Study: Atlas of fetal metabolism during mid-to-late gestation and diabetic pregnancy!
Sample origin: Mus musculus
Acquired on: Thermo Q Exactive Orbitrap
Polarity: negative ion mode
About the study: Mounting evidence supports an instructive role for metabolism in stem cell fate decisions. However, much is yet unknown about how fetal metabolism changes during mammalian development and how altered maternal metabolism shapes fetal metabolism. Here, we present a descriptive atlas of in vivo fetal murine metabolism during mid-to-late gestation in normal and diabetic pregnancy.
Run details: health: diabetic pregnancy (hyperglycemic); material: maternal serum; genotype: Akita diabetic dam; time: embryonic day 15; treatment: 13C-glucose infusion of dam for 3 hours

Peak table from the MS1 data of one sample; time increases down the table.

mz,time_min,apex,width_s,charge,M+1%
429.0480,5.55,7.8e4,40,-,-
116.0658,5.55,5.9e4,25,-,-
91.0205,5.55,5.6e4,175,-,-
197.0381,5.55,4.5e4,34,-,-
199.0799,5.55,4.1e4,37,-,-
581.0307,5.55,4.0e4,37,-,-
190.9904,5.55,3.7e4,28,-,-
371.0903,5.55,3.0e4,28,-,-
459.0186,5.55,2.7e4,28,-,-
428.0518,5.55,2.5e4,28,-,-
600.1279,5.55,1.9e4,15,-,-
621.2100,5.55,1.7e4,43,-,-
171.0647,5.60,4.8e5,37,1,10
303.0100,5.60,3.7e5,46,-,-
363.1047,5.60,1.8e5,34,-,-
182.8964,5.60,1.3e5,25,-,-
265.0084,5.60,1.3e5,43,-,-
443.0444,5.60,1.2e5,34,-,-
182.9711,5.60,9.8e4,245,-,-
411.1272,5.60,7.1e4,40,-,-
353.0394,5.60,6.0e4,22,-,-
183.0305,5.60,6.0e4,12,-,-
78.9570,5.60,5.4e4,15,-,-
814.2042,5.60,5.1e4,43,1,38
96.0075,5.60,3.7e4,238,-,-
116.1045,5.60,3.7e4,16,-,-
614.1550,5.60,3.5e4,65,-,-
603.0130,5.60,3.2e4,37,-,-
465.0259,5.60,2.4e4,15,-,-
153.0905,5.60,2.3e4,66,-,-
510.9568,5.60,2.0e4,31,-,-
170.0808,5.60,1.9e4,84,-,-
163.0820,5.60,1.6e4,19,-,-
173.0551,5.65,2.1e5,37,1,9
187.0959,5.65,1.6e5,34,-,-
433.1209,5.65,9.4e4,28,1,26
373.0999,5.65,7.6e4,31,-,-
379.0991,5.65,7.5e4,22,-,-
236.9921,5.65,7.3e4,43,-,-
194.0286,5.65,6.2e4,37,-,-
127.0748,5.65,4.6e4,46,-,-
184.8940,5.65,4.0e4,31,-,-
94.9542,5.65,3.0e4,52,-,-
324.9918,5.65,2.9e4,40,-,-
286.9904,5.65,2.7e4,34,-,-
165.9957,5.65,2.7e4,25,-,-
267.0498,5.65,2.5e4,25,-,-
284.0140,5.65,2.4e4,19,-,-
117.0671,5.65,2.4e4,22,-,-
369.0591,5.65,2.2e4,22,-,-
171.0397,5.65,2.2e4,57,-,-
134.0345,5.65,1.9e4,22,-,-
294.9921,5.70,3.3e5,28,1,7
380.9870,5.70,1.8e5,38,1,15
128.0700,5.70,1.8e5,34,-,-
450.9782,5.70,1.3e5,31,1,23
420.1257,5.70,1.2e5,46,1,18
199.0086,5.70,9.9e4,16,-,-
116.0834,5.70,9.1e4,19,-,-
261.0111,5.70,7.9e4,31,-,-
388.0797,5.70,7.8e4,22,-,-
634.1759,5.70,6.4e4,110,-,-
239.5655,5.70,5.3e4,34,-,-
191.0461,5.70,4.7e4,25,-,-
379.9906,5.70,4.7e4,34,-,-
184.9864,5.70,4.5e4,84,-,-
435.0871,5.70,3.7e4,22,-,-
451.0909,5.70,3.0e4,25,-,-
458.9643,5.70,3.0e4,28,-,-
514.0966,5.70,2.9e4,43,-,-
465.0871,5.70,2.9e4,19,-,-
432.1055,5.70,2.8e4,22,-,-
111.0071,5.70,2.7e4,53,-,-
326.9823,5.70,2.7e4,22,-,-
641.1699,5.70,2.7e4,109,-,-
198.9909,5.70,2.6e4,31,-,-
364.9836,5.70,2.5e4,16,-,-
305.0002,5.70,2.3e4,19,-,-
349.0890,5.70,1.9e4,19,-,-
141.0904,5.70,1.5e4,41,-,-
372.9692,5.75,1.8e5,25,1,14
293.9959,5.75,8.7e4,28,-,-
480.1379,5.75,7.2e4,28,-,-
417.1513,5.75,6.4e4,25,-,-
116.1028,5.75,6.2e4,34,-,-
99.0070,5.75,5.1e4,31,-,-
630.1747,5.75,4.9e4,100,-,-
371.9728,5.75,4.7e4,22,-,-
265.0430,5.75,4.0e4,28,-,-
191.0876,5.75,3.3e4,44,-,-
70.2422,5.75,3.2e4,79,-,-
253.0342,5.75,3.1e4,22,-,-
197.0111,5.75,2.5e4,35,-,-
166.9558,5.75,2.3e4,48,-,-
318.9950,5.75,2.0e4,37,-,-
124.0057,5.75,1.8e4,16,-,-
386.1804,5.75,1.5e4,19,-,-
152.9941,5.81,3.4e5,31,-,-
168.0763,5.81,2.1e5,32,-,-
206.0453,5.81,9.1e4,57,-,-
250.0354,5.81,7.3e4,57,-,-
304.0097,5.81,5.4e4,73,-,-
233.0767,5.81,3.9e4,31,-,-
192.0865,5.81,3.0e4,25,-,-
165.0752,5.81,2.8e4,25,-,-
195.0281,5.81,2.7e4,31,-,-
306.0566,5.81,2.4e4,12,-,-
329.0864,5.81,2.3e4,25,-,-
377.0836,5.81,2.2e4,46,-,-
377.1406,5.81,1.9e4,45,-,-
200.0016,5.81,1.9e4,60,-,-
138.9399,5.81,1.3e4,12,-,-
122.9741,5.86,5.3e4,68,-,-
235.9523,5.86,3.8e4,28,-,-
179.0336,5.86,3.0e4,38,-,-
326.9595,5.86,2.6e4,16,-,-
143.0445,5.86,2.4e4,16,-,-
363.1183,5.86,2.4e4,16,-,-
280.1026,5.86,2.1e4,16,-,-
167.0522,5.86,2.0e4,48,-,-
175.0710,5.86,1.9e4,25,-,-
386.0467,5.86,1.8e4,19,-,-
654.1522,5.86,1.7e4,42,-,-
283.0773,5.86,1.5e4,13,-,-
113.0340,5.86,1.5e4,38,-,-
116.0159,5.86,1.4e4,16,-,-
112.0388,5.86,1.3e4,29,-,-
331.0897,5.91,1.3e5,16,-,-
249.0063,5.91,1.2e5,35,-,-
182.9545,5.91,9.7e4,116,-,-
353.0716,5.91,6.8e4,19,-,-
178.0164,5.91,3.0e4,28,-,-
139.0054,5.91,2.6e4,41,-,-
152.0007,5.91,2.0e4,25,-,-
197.9562,5.91,2.0e4,51,-,-
155.0003,5.91,2.0e4,19,-,-
114.0865,5.91,1.9e4,22,-,-
114.0677,5.91,1.8e4,29,-,-
710.1469,5.91,1.8e4,35,-,-
94.9758,5.91,1.8e4,48,-,-
202.0707,5.91,1.8e4,22,-,-
209.0893,5.91,1.7e4,22,-,-
151.0384,5.91,1.7e4,29,-,-
152.0700,5.91,1.5e4,38,-,-
114.0503,5.91,1.4e4,16,-,-
105.0177,5.97,2.3e5,35,-,-
187.1073,5.97,2.2e5,28,1,9
402.0918,5.97,1.1e5,16,-,-
258.9199,5.97,8.4e4,70,-,-
336.8970,5.97,6.0e4,57,-,-
154.9456,5.97,3.1e4,51,-,-
145.0602,5.97,2.8e4,29,-,-
424.0733,5.97,2.6e4,13,-,-
232.0815,5.97,2.3e4,22,-,-
376.1170,5.97,1.5e4,28,-,-
264.1079,5.97,1.3e4,13,-,-
202.0471,6.02,3.4e5,32,1,9
391.1528,6.02,2.5e5,29,1,16
172.9564,6.02,2.5e5,51,-,-
383.1209,6.02,2.1e5,23,1,18
177.0390,6.02,1.8e5,35,1,10
151.0595,6.02,1.5e5,32,-,-
242.0397,6.02,7.7e4,32,-,-
413.1346,6.02,5.0e4,32,-,-
218.0210,6.02,4.3e4,32,-,-
160.0058,6.02,3.6e4,41,-,-
184.9341,6.02,3.4e4,35,-,-
356.0823,6.02,3.3e4,23,-,-
405.1024,6.02,3.2e4,23,-,-
795.2332,6.02,3.1e4,26,1,48
594.2078,6.02,3.1e4,19,-,-
285.0804,6.02,3.0e4,22,-,-
184.9888,6.02,2.9e4,42,-,-
94.9696,6.02,2.8e4,32,-,-
320.0881,6.02,2.7e4,29,-,-
333.0110,6.02,1.8e4,19,-,-
335.9006,6.02,1.6e4,29,-,-
308.0562,6.02,1.5e4,42,-,-
354.0303,6.07,1.6e5,23,1,12
305.0101,6.07,1.3e5,26,-,-
153.0264,6.07,1.1e5,32,-,-
312.1189,6.07,1.1e5,23,-,-
263.0986,6.07,8.5e4,22,-,-
334.1006,6.07,7.8e4,26,-,-
140.0700,6.07,7.6e4,143,-,-
342.1325,6.07,6.1e4,32,-,-
966.7887,6.07,5.5e4,35,-,-
300.0381,6.07,5.2e4,51,-,-
869.8093,6.07,3.8e4,26,-,-
870.0094,6.07,3.5e4,22,-,-
399.0944,6.07,3.5e4,23,-,-
185.0271,6.07,3.4e4,67,-,-
324.0710,6.07,3.3e4,29,-,-
184.9514,6.07,3.2e4,61,-,-
212.0219,6.07,3.0e4,26,-,-
869.7088,6.07,3.0e4,42,2,77
182.9792,6.07,2.9e4,42,-,-
193.0190,6.07,2.4e4,23,-,-
247.0812,6.07,2.3e4,48,-,-
258.0973,6.07,2.1e4,26,-,-
310.1284,6.07,2.1e4,61,-,-
369.1761,6.07,2.0e4,19,-,-
308.0119,6.07,1.9e4,29,-,-
219.0865,6.07,1.6e4,32,-,-
259.0812,6.07,1.6e4,25,-,-
274.1286,6.07,1.5e4,22,-,-
545.1872,6.07,1.5e4,19,-,-
362.1343,6.07,1.5e4,29,-,-
281.0131,6.07,1.4e4,13,-,-
127.0497,6.07,1.3e4,35,-,-
277.0851,6.12,1.7e5,26,1,17
252.1077,6.12,1.2e5,26,-,-
276.9304,6.12,6.2e4,54,-,-
128.0085,6.12,5.8e4,32,-,-
114.0181,6.12,4.6e4,35,-,-
967.0121,6.12,4.5e4,29,-,-
362.0762,6.12,3.7e4,22,-,-
244.1178,6.12,3.1e4,45,-,-
184.8914,6.12,2.9e4,35,-,-
180.0387,6.12,2.9e4,23,-,-
870.1101,6.12,2.7e4,23,-,-
180.1290,6.12,2.5e4,26,-,-
227.0912,6.12,2.1e4,54,-,-
211.0598,6.12,2.0e4,29,-,-
542.2458,6.12,2.0e4,13,-,-
258.0138,6.12,1.6e4,26,-,-
246.0971,6.12,1.6e4,19,-,-
229.0469,6.17,2.7e5,29,1,8
215.0911,6.17,1.6e5,32,1,10
230.1020,6.17,1.0e5,26,-,-
339.1908,6.17,9.7e4,23,1,21
132.0286,6.17,8.9e4,38,-,-
966.3442,6.17,6.1e4,32,3,132
209.0653,6.17,4.7e4,32,-,-
217.0815,6.17,4.5e4,32,-,-
159.0759,6.17,4.2e4,29,-,-
220.0813,6.17,3.9e4,35,-,-
869.9092,6.17,3.8e4,32,-,-
966.2328,6.17,3.8e4,35,3,194
120.0650,6.17,3.5e4,29,-,-
520.2637,6.17,2.6e4,13,-,-
152.0628,6.17,2.2e4,23,-,-
180.0004,6.17,2.1e4,26,-,-
163.0384,6.17,2.0e4,19,-,-
226.1072,6.17,1.9e4,57,-,-
174.0758,6.17,1.8e4,38,-,-
245.1020,6.17,1.7e4,45,-,-
342.1181,6.17,1.7e4,38,-,-
278.0692,6.17,1.6e4,23,-,-
292.1502,6.17,1.4e4,16,-,-
263.0761,6.17,1.3e4,29,-,-
162.0391,6.17,1.3e4,22,-,-
164.0371,6.23,2.6e5,26,-,-
290.0870,6.23,1.1e5,26,-,-
205.0702,6.23,8.4e4,29,-,-
417.1129,6.23,6.6e4,26,-,-
341.1700,6.23,6.4e4,23,-,-
410.0970,6.23,5.4e4,26,-,-
171.0760,6.23,5.1e4,42,-,-
346.1603,6.23,4.3e4,26,-,-
361.1729,6.23,3.7e4,19,-,-
166.0210,6.23,3.6e4,125,-,-
967.1222,6.23,2.5e4,32,-,-
230.9955,6.23,2.0e4,32,-,-
166.0766,6.23,2.0e4,45,-,-
129.9986,6.23,1.8e4,54,-,-
363.1514,6.23,1.7e4,13,-,-
127.0384,6.23,1.5e4,32,-,-
275.9340,6.23,1.5e4,38,-,-
83.0123,6.23,1.2e4,19,-,-
138.9859,6.23,1.1e4,20,-,-
220.1177,6.29,2.3e5,26,1,10
411.0932,6.29,2.1e5,26,1,25
245.1131,6.29,1.2e5,26,1,12
99.0435,6.29,1.2e5,32,-,-
224.0550,6.29,9.5e4,29,-,-
966.4553,6.29,7.8e4,32,-,-
211.0684,6.29,3.7e4,26,-,-
338.0026,6.29,3.0e4,16,-,-
201.1232,6.29,2.7e4,16,-,-
869.6087,6.29,2.5e4,38,-,-
414.1032,6.29,2.0e4,23,-,-
184.9680,6.29,2.0e4,23,-,-
276.0536,6.29,1.6e4,26,-,-
327.1581,6.29,1.4e4,19,-,-
384.1792,6.29,1.3e4,13,-,-
122.0313,6.29,1.3e4,23,-,-
146.0442,6.34,4.1e5,35,1,5
222.0969,6.34,2.5e5,29,1,9
158.1170,6.34,1.5e5,26,-,-
305.0976,6.34,1.0e5,35,1,17
182.9559,6.34,9.1e4,57,-,-
347.0569,6.34,4.3e4,16,-,-
175.0597,6.34,3.9e4,61,-,-
260.1129,6.34,3.6e4,35,-,-
304.1002,6.34,3.2e4,26,-,-
141.0152,6.34,2.9e4,26,-,-
184.9528,6.34,2.9e4,42,-,-
173.9561,6.34,2.4e4,51,-,-
137.9850,6.34,2.4e4,45,-,-
849.9417,6.34,2.1e4,23,2,89
139.0360,6.34,2.0e4,19,-,-
306.9939,6.34,1.9e4,26,-,-
160.9477,6.34,1.7e4,57,-,-
311.0027,6.34,1.6e4,39,-,-
88.0024,6.34,1.5e4,63,-,-
275.0871,6.34,1.3e4,23,-,-
100.9840,6.39,2.8e5,285,-,-
287.0509,6.39,1.2e5,29,1,15
193.0703,6.39,8.4e4,29,-,-
173.0805,6.39,7.4e4,32,-,-
122.9659,6.39,6.5e4,54,-,-
188.9379,6.39,3.8e4,20,-,-
298.9122,6.39,3.4e4,51,-,-
367.0644,6.39,2.6e4,13,-,-
359.0967,6.39,2.4e4,23,-,-
140.9765,6.39,2.3e4,48,-,-
182.9273,6.39,2.1e4,35,-,-
246.0045,6.39,2.0e4,20,-,-
194.9387,6.39,2.0e4,48,-,-
138.9399,6.39,1.7e4,16,-,-
185.0439,6.39,1.2e4,26,-,-
102.0544,6.45,4.6e5,29,1,4
197.0206,6.45,4.0e5,25,-,-
303.0569,6.45,2.7e5,16,-,-
316.9794,6.45,9.1e4,29,-,-
334.9900,6.45,8.9e4,29,-,-
308.9939,6.45,8.3e4,16,-,-
189.0013,6.45,6.3e4,13,-,-
184.9665,6.45,5.1e4,26,-,-
195.0734,6.45,5.0e4,20,-,-
182.9738,6.45,3.2e4,35,-,-
315.9831,6.45,2.2e4,13,-,-
333.9936,6.45,2.1e4,16,-,-
182.9759,6.45,1.9e4,23,-,-
123.9005,6.45,1.7e4,16,-,-
166.0602,6.45,1.5e4,23,-,-
204.9118,6.45,1.4e4,13,-,-
427.9632,6.45,1.3e4,48,-,-
335.0480,6.50,3.8e5,19,1,9
279.0516,6.50,5.8e4,41,-,-
94.9914,6.50,3.2e4,23,-,-
167.0115,6.50,2.7e4,19,-,-
246.9604,6.50,2.5e4,220,-,-
140.9176,6.55,3.0e5,22,-,-
142.9156,6.55,3.0e5,16,-,-
205.0362,6.55,1.3e5,22,-,-
228.0863,6.55,9.1e4,35,-,-
330.8600,6.55,8.3e4,16,-,-
255.0162,6.55,3.1e4,13,-,-
248.0588,6.55,2.9e4,19,-,-
214.9546,6.61,1.7e5,16,-,-
216.9526,6.61,1.6e5,16,-,-
332.8578,6.61,8.4e4,16,-,-
135.0462,6.61,8.2e4,29,-,-
214.7818,6.61,6.9e4,29,-,-
216.7794,6.61,6.3e4,34,-,-
253.8825,6.61,6.1e4,13,-,-
224.9782,6.61,6.0e4,13,-,-
196.0731,6.61,4.0e4,13,-,-
316.0023,6.61,3.6e4,13,-,-
362.0441,6.61,2.8e4,13,-,-
191.0546,6.66,4.6e5,29,-,-
262.9946,6.66,2.9e5,25,-,-
163.0232,6.66,2.8e5,38,-,-
260.9965,6.66,2.7e5,22,-,-
411.0809,6.66,1.9e5,19,-,-
290.0056,6.66,1.3e5,25,-,-
96.9761,6.66,1.3e5,136,-,-
292.0035,6.66,1.2e5,25,-,-
182.8236,6.66,1.2e5,25,-,-
103.0021,6.66,6.8e4,41,-,-
138.0180,6.66,6.8e4,181,-,-
167.0771,6.66,6.2e4,16,-,-
167.0426,6.66,5.9e4,16,-,-
180.8256,6.66,5.8e4,19,-,-
184.8215,6.66,5.8e4,19,-,-
255.8804,6.66,5.7e4,16,-,-
185.0205,6.66,5.2e4,12,-,-
376.8646,6.66,4.8e4,12,-,-
349.9614,6.66,4.6e4,19,-,-
254.9796,6.66,4.1e4,12,-,-
135.0214,6.66,3.4e4,19,-,-
339.0003,6.66,3.3e4,13,-,-
189.0866,6.71,3.8e5,19,-,-
239.0024,6.71,3.5e5,12,-,-
330.9174,6.71,3.4e5,12,1,24
286.9108,6.71,3.1e5,12,-,-
312.9070,6.71,2.9e5,16,1,21
138.8737,6.71,2.9e5,25,-,-
136.8758,6.71,2.8e5,25,-,-
96.9574,6.71,2.5e5,12,-,-
209.9327,6.71,2.4e5,15,-,-
686.1128,6.71,2.1e5,19,1,47
172.8285,6.71,1.9e5,34,-,-
171.0647,6.71,1.9e5,22,-,-
360.0284,6.71,1.8e5,19,1,17
288.9078,6.71,1.6e5,12,-,-
267.9911,6.71,1.6e5,22,-,-
96.9435,6.71,1.5e5,28,-,-
